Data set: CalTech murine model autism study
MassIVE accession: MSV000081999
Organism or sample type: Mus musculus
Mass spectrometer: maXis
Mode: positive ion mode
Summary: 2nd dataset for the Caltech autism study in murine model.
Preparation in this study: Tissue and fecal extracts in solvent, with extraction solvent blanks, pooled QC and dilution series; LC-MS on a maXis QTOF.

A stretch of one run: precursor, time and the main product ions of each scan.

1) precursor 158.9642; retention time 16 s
90.977  100, 101.003  14, 84.082  6, 143.114  6, 118.976  4, 148.025  3.

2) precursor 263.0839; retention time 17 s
203.053  100, 82.945  67, 80.948  62, 204.056  16, 221.063  15, 239.010  9, 185.155  8, 160.034  7, 191.075  6, 83.012  4.

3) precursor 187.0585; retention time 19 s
187.057  100, 142.086  66, 128.070  50, 153.992  15, 160.972  14, 165.001  13, 100.983  12, 143.116  12.

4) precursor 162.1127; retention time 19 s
162.114  100, 85.026  11, 102.091  8, 97.005  6, 120.063  5, 127.044  5, 103.035  5, 130.082  4, 101.005  3, 90.874  3.

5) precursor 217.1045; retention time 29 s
217.106  100, 178.835  14, 143.991  9, 111.045  9, 105.035  8, 149.001  8, 131.004  6, 198.998  5, 134.927  4.

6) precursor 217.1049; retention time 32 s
217.105  100, 143.995  14, 128.074  12, 125.985  12, 162.000  8, 116.978  6, 91.054  6, 192.999  6, 150.986  6, 158.082  5.

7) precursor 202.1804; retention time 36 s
202.182  100, 173.980  15, 155.979  13, 195.963  13, 177.010  10, 102.088  9, 182.962  9, 133.985  9, 184.047  9, 177.980  8.

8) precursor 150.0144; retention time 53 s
84.961  100, 119.004  17, 101.003  15, 120.983  15, 89.055  14, 150.013  14, 146.031  13, 130.934  13, 107.949  12, 131.948  12.

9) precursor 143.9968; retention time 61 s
84.960  100, 143.995  34, 102.972  22, 116.964  21, 83.028  16, 80.944  14, 100.928  11, 117.981  11, 141.983  11, 125.986  7.

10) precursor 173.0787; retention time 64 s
173.079  100, 84.959  36, 162.007  32, 121.008  23, 102.970  19, 86.961  15, 123.020  13, 167.010  10, 127.984  10, 167.947  10.

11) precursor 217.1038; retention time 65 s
217.105  100, 193.005  20, 195.019  12, 84.959  11, 125.960  10, 143.992  10, 124.038  9, 204.984  8, 119.000  7, 126.032  7.

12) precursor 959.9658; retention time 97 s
959.965  100, 115.030  14, 722.357  12, 922.014  12, 401.965  10, 170.014  10, 497.701  10, 680.739  10, 757.618  9, 426.887  9.
